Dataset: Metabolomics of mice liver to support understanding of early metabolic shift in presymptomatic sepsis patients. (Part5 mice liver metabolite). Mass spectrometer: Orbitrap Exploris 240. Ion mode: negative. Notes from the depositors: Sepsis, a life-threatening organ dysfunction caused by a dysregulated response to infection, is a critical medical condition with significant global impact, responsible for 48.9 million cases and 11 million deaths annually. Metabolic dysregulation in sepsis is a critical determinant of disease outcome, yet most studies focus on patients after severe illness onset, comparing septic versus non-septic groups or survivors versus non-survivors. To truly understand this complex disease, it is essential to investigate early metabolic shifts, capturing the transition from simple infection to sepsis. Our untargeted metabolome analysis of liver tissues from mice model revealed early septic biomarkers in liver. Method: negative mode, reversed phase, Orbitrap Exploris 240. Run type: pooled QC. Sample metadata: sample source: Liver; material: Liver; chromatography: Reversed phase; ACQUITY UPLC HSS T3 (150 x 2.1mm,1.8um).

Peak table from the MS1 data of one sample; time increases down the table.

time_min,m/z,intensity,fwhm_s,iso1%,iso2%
1.43,301.906,5.0e4,3,-,-
1.43,465.787,4.9e4,5,43,-
1.43,254.976,4.7e4,3,-,-
1.43,165.844,4.2e4,3,-,-
1.43,237.924,4.0e4,3,-,-
1.43,213.873,3.7e4,4,-,-
1.43,303.903,3.7e4,3,-,-
1.45,476.003,1.6e5,3,18,19
1.45,486.032,1.2e5,6,17,-
1.45,302.147,1.1e5,3,-,-
1.45,501.951,9.0e4,2,-,-
1.45,400.092,9.0e4,3,-,-
1.45,503.948,8.2e4,3,-,-
1.45,440.026,6.6e4,6,-,-
1.45,429.997,6.3e4,6,43,-
1.45,185.057,5.6e4,3,-,-
1.45,457.078,4.0e4,2,-,-
1.45,285.939,3.8e4,4,-,-
1.46,283.078,2.6e5,3,10,-
1.46,219.099,1.7e5,3,-,-
1.46,220.083,1.6e5,5,-,-
1.46,142.051,1.2e5,3,-,-
1.46,203.067,1.0e5,3,-,-
1.46,266.088,6.7e4,3,-,-
1.46,241.926,5.6e4,2,-,-
1.47,259.986,2.1e5,3,-,-
1.47,417.917,2.1e5,3,24,-
1.47,267.994,1.4e5,3,-,-
1.47,249.958,1.3e5,3,-,-
1.47,239.930,1.1e5,5,-,-
1.47,388.058,8.2e4,3,-,-
1.47,258.979,5.9e4,3,-,-
1.47,260.089,5.2e4,3,-,-
1.50,275.907,2.5e5,3,-,-
1.50,247.962,1.7e5,3,-,-
1.50,308.971,1.4e5,5,15,33
1.50,134.988,9.5e4,22,-,-
1.50,441.034,7.7e4,6,-,-
1.50,230.022,4.2e4,2,-,-
1.50,336.052,3.9e4,3,-,-
1.51,319.000,1.4e5,4,-,-
1.51,365.005,1.4e5,3,13,-
1.51,380.924,1.1e5,3,-,-
1.51,119.035,1.1e5,6,-,-
1.51,382.921,8.0e4,4,-,-
1.51,367.954,5.3e4,3,-,-
1.51,178.880,5.0e4,5,-,-
1.51,348.941,3.8e4,4,-,-
1.52,219.845,1.8e5,4,-,-
1.52,161.850,1.5e5,5,-,-
1.52,163.847,1.3e5,6,-,-
1.52,209.834,1.2e5,5,-,-
1.52,221.842,1.2e5,4,-,-
1.52,238.875,1.2e5,3,-,-
1.52,123.902,1.1e5,4,-,-
1.52,219.863,1.1e5,4,-,-
1.52,199.899,1.0e5,4,-,-
1.52,248.904,8.1e4,3,-,-
1.52,129.867,8.1e4,5,-,-
1.52,148.879,7.6e4,4,-,-
1.52,153.913,7.3e4,5,-,-
1.52,228.846,7.3e4,5,-,-
1.52,189.870,6.7e4,6,-,-
1.52,133.907,6.1e4,5,-,-
1.52,213.873,5.6e4,6,-,-
1.52,220.909,5.5e4,4,-,-
1.52,123.878,4.8e4,6,-,-
1.52,165.844,4.7e4,6,-,-
1.52,230.843,4.7e4,4,-,-
1.52,240.872,4.3e4,4,-,-
1.52,281.924,4.0e4,3,-,-
1.52,91.912,3.9e4,6,-,-
1.52,169.907,3.8e4,7,-,-
1.52,158.908,3.8e4,3,-,-
1.52,143.884,3.8e4,10,-,-
1.52,283.856,3.7e4,5,-,-
1.53,100.934,2.7e5,3,-,-
1.53,129.936,2.1e5,3,-,-
1.53,173.926,8.9e4,3,-,-
1.53,88.040,7.8e4,2,-,-
1.53,144.923,7.1e4,3,-,-
1.53,85.947,5.5e4,3,-,-
1.53,293.885,4.1e4,5,-,-
1.53,119.908,3.8e4,5,-,-
1.54,232.931,2.7e5,3,-,-
1.54,116.929,2.6e5,31,-,-
1.54,188.941,2.1e5,6,17,-
1.54,177.903,2.0e5,2,-,-
1.54,130.062,2.0e5,3,-,-
1.54,203.067,1.9e5,2,-,-
1.54,261.073,1.9e5,2,-,-
1.54,216.099,1.8e5,3,-,-
1.54,170.941,1.6e5,51,-,-
1.54,159.078,1.4e5,4,-,-
1.54,143.935,1.3e5,4,-,-
1.54,132.012,1.2e5,2,-,-
1.54,229.937,1.2e5,6,-,-
1.54,185.947,1.1e5,3,-,-
1.54,157.931,1.1e5,3,-,-
1.54,143.952,1.1e5,6,-,-
1.54,175.942,9.1e4,6,-,-
1.54,549.168,8.9e4,3,28,-
1.54,154.947,8.4e4,51,-,-
1.54,253.093,6.9e4,2,-,-
1.54,128.035,6.7e4,3,-,-
1.54,299.919,6.6e4,7,-,-
1.54,186.934,6.1e4,3,-,-
1.54,189.940,5.5e4,3,-,-
1.54,196.941,5.2e4,49,-,-
1.54,141.936,4.9e4,6,-,-
1.54,352.854,4.5e4,5,-,-
1.55,99.009,2.6e5,3,-,-
1.55,287.002,2.0e5,2,-,-
1.55,254.015,1.8e5,3,-,-
1.55,129.019,1.6e5,3,-,-
1.55,111.009,1.4e5,3,-,-
1.55,479.000,9.7e4,3,-,-
1.55,355.009,8.1e4,2,-,-
1.55,335.942,5.1e4,3,-,-
1.55,236.005,4.6e4,3,-,-
1.57,315.885,2.4e5,3,-,-
1.57,317.882,1.2e5,3,-,-
1.57,279.908,9.6e4,3,-,-
1.57,325.914,9.3e4,3,-,-
1.57,289.937,8.4e4,3,-,-
1.57,253.131,6.4e4,3,-,-
1.59,257.879,2.1e5,4,-,-
1.59,259.876,1.4e5,4,-,-
1.59,177.913,1.2e5,4,-,-
1.59,215.937,1.1e5,3,-,-
1.59,71.014,9.3e4,5,-,-
1.59,331.948,8.8e4,2,-,-
1.59,159.011,8.6e4,4,-,-
1.59,222.911,7.1e4,3,-,-
1.59,232.939,6.7e4,4,-,-
1.59,390.870,6.1e4,4,-,-
1.59,227.937,5.4e4,2,-,-
1.59,320.955,4.1e4,2,-,-
1.59,179.909,3.8e4,3,-,-
1.60,125.018,1.6e5,3,-,-
1.60,228.081,7.6e4,3,-,-
1.61,207.051,9.3e4,3,-,-
1.61,339.838,9.2e4,6,-,-
1.64,255.822,1.2e5,13,-,-
1.65,221.842,1.4e5,13,-,-
1.65,123.902,1.3e5,5,-,-
1.65,265.851,4.7e4,13,-,-
1.65,210.879,4.5e4,13,-,-
1.65,157.863,4.0e4,12,-,-
1.67,249.055,6.0e4,4,-,-
1.69,141.912,5.2e4,19,-,-
1.71,199.899,1.5e5,12,-,-
1.71,171.879,3.9e4,12,-,-
1.71,309.856,3.7e4,12,-,-
1.72,163.847,1.9e5,12,-,-
1.72,209.834,1.8e5,12,-,-
1.72,187.874,1.7e5,12,-,-
1.72,153.913,1.2e5,12,-,-
1.72,213.873,1.0e5,12,9,-
1.72,293.885,9.1e4,12,-,-
1.72,143.884,7.8e4,12,-,-
1.72,265.890,7.6e4,12,-,-
1.72,145.881,5.2e4,13,-,-
1.72,136.902,4.0e4,20,-,-
1.73,238.875,1.2e5,12,-,-
1.73,220.909,5.8e4,12,-,-
1.73,315.864,4.3e4,12,-,-
1.75,229.874,1.9e5,12,-,-
1.75,201.136,1.3e5,3,-,-
1.75,180.900,1.3e5,20,-,-
1.75,179.936,1.2e5,20,-,-
1.75,210.884,3.9e4,6,-,-
1.75,275.880,3.9e4,12,-,-
1.76,219.845,2.0e5,13,-,-
1.76,465.787,9.1e4,12,-,-
1.76,344.866,6.1e4,21,-,-
1.76,326.830,5.1e4,8,-,-
1.76,494.790,5.0e4,28,29,-
1.76,334.838,5.0e4,6,22,39
1.76,246.965,3.9e4,14,-,-
1.77,230.115,1.4e5,4,-,-
1.78,656.715,7.1e4,9,26,17
1.78,155.910,4.4e4,12,-,-
1.78,463.794,4.4e4,12,37,-
1.79,219.863,2.0e5,12,-,-
1.79,161.850,2.0e5,12,-,-
1.79,100.934,1.8e5,4,-,-
1.79,163.941,1.8e5,19,-,-
1.79,123.902,1.5e5,15,-,-
1.79,101.941,1.3e5,19,-,-
1.79,189.870,1.3e5,12,-,-
1.79,223.902,1.2e5,15,-,-
1.79,133.907,1.1e5,16,-,-
1.79,123.878,9.4e4,12,-,-
1.79,148.879,8.6e4,19,-,-
1.79,91.912,7.9e4,19,-,-
1.79,303.913,7.8e4,12,-,-
1.79,275.919,7.4e4,12,-,-
1.79,228.846,6.7e4,12,-,-
1.79,165.844,6.4e4,12,-,-
